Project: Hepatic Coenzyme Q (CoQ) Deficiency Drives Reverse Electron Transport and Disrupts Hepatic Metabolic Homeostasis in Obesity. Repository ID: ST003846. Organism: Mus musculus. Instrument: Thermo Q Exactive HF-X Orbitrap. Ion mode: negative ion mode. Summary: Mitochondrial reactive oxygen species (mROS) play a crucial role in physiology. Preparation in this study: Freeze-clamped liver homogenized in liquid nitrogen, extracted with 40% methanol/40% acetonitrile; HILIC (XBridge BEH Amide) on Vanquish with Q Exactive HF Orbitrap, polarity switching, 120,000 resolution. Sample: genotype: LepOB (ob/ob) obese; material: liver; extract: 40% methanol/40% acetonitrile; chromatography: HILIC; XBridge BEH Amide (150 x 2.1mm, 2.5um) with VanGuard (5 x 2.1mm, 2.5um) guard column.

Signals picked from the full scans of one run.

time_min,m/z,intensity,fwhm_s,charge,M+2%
1.26,816.578,1.5e6,6,1,-
1.26,227.202,1.1e6,5,1,-
1.26,764.527,9.9e5,7,1,-
1.26,842.595,8.1e5,7,1,-
1.26,738.509,7.7e5,6,1,-
1.26,868.611,3.8e5,9,1,-
1.26,740.526,3.1e5,6,1,26
1.26,814.562,2.4e5,6,1,-
1.26,125.899,1.9e5,16,-,-
1.26,483.311,1.5e5,4,-,-
1.28,766.542,6.7e5,6,1,14
1.28,89.024,3.8e5,11,-,-
1.28,714.509,2.0e5,6,1,-
1.28,225.186,1.8e5,4,-,-
1.30,146.908,9.2e5,11,-,-
1.30,199.170,4.5e5,5,-,-
1.30,297.243,4.1e5,5,1,-
1.30,295.228,2.9e5,5,1,-
1.30,555.273,2.4e5,4,-,-
1.32,178.881,3.1e6,13,-,-
1.32,498.289,2.9e6,4,1,4
1.32,180.879,1.4e6,13,-,-
1.32,885.552,5.6e5,4,-,-
1.32,578.346,4.3e5,4,-,-
1.32,883.537,3.6e5,4,-,-
1.32,583.381,3.2e5,4,-,-
1.32,580.362,3.0e5,4,-,-
1.32,857.521,2.7e5,4,1,-
1.32,180.876,2.3e5,13,1,-
1.32,496.274,2.0e5,4,-,-
1.32,116.928,1.8e5,4,-,-
1.32,246.805,1.7e5,22,1,-
1.34,217.003,2.0e7,13,1,1
1.34,155.874,4.7e6,16,-,-
1.34,94.981,1.3e6,10,-,-
1.34,174.993,1.1e6,13,1,-
1.34,201.026,9.8e5,13,1,11
1.34,512.268,9.5e5,5,1,-
1.34,374.992,7.2e5,10,1,-
1.34,159.869,6.0e5,7,-,-
1.34,220.996,4.4e5,11,1,-
1.34,119.017,4.4e5,32,-,-
1.34,142.020,3.7e5,31,-,-
1.34,121.030,3.3e5,36,1,-
1.34,112.922,2.7e5,4,-,-
1.34,235.974,2.5e5,14,-,-
1.34,234.976,2.4e5,13,-,-
1.34,157.123,2.3e5,10,1,-
1.34,76.970,1.7e5,17,-,-
1.36,134.865,5.7e6,5,-,-
1.36,299.006,9.0e5,14,1,-
1.36,89.024,6.0e5,19,1,-
1.36,172.958,5.2e5,15,-,-
1.36,135.929,3.9e5,22,-,-
1.36,138.860,2.4e5,27,-,-
1.38,132.868,5.3e6,27,-,-
1.40,157.872,2.9e6,16,1,-
1.40,886.556,2.9e5,10,1,-
1.40,244.807,1.7e5,22,-,-
1.42,179.919,2.0e6,21,-,-
1.42,181.917,9.5e5,22,1,4
1.49,514.284,2.3e6,8,1,4
1.51,134.866,4.9e6,25,-,-
1.53,136.863,1.7e6,29,-,-
1.53,156.912,5.6e5,30,1,36
1.53,112.923,3.0e5,26,-,-
1.66,158.911,1.5e5,13,-,-
1.73,269.890,1.6e5,20,1,87
1.79,283.264,6.3e5,9,1,-
1.79,247.843,1.6e5,20,-,-
1.79,245.845,1.6e5,21,-,-
1.82,255.233,1.6e6,6,1,1
1.82,227.202,1.0e6,5,1,-
1.84,498.290,2.1e6,4,1,-
1.84,554.347,1.8e6,4,1,-
1.84,512.269,1.1e6,5,1,-
1.84,582.378,9.4e5,4,-,-
1.84,816.578,9.3e5,5,1,-
1.84,293.176,6.0e5,4,1,-
1.84,578.347,5.5e5,4,-,-
1.84,842.596,4.9e5,5,1,-
1.84,864.580,4.3e5,5,1,-
1.84,840.580,4.2e5,5,1,-
1.84,229.181,3.8e5,5,1,-
1.84,580.363,3.5e5,5,-,-
1.84,157.124,3.5e5,5,1,-
1.84,452.278,2.4e5,4,-,-
1.84,199.171,2.2e5,5,1,-
1.84,143.108,2.0e5,5,-,-
1.84,171.139,1.8e5,5,-,-
1.84,870.627,1.7e5,16,1,14
1.84,806.500,1.7e5,8,-,-
1.86,885.553,3.1e6,5,1,15
1.86,883.537,7.2e5,5,1,-
1.86,762.511,6.8e5,5,1,-
1.86,857.522,6.3e5,5,1,-
1.86,844.611,5.6e5,8,1,16
1.86,766.542,4.5e5,6,1,12
1.86,764.527,3.4e5,5,1,-
1.86,834.531,3.2e5,5,1,15
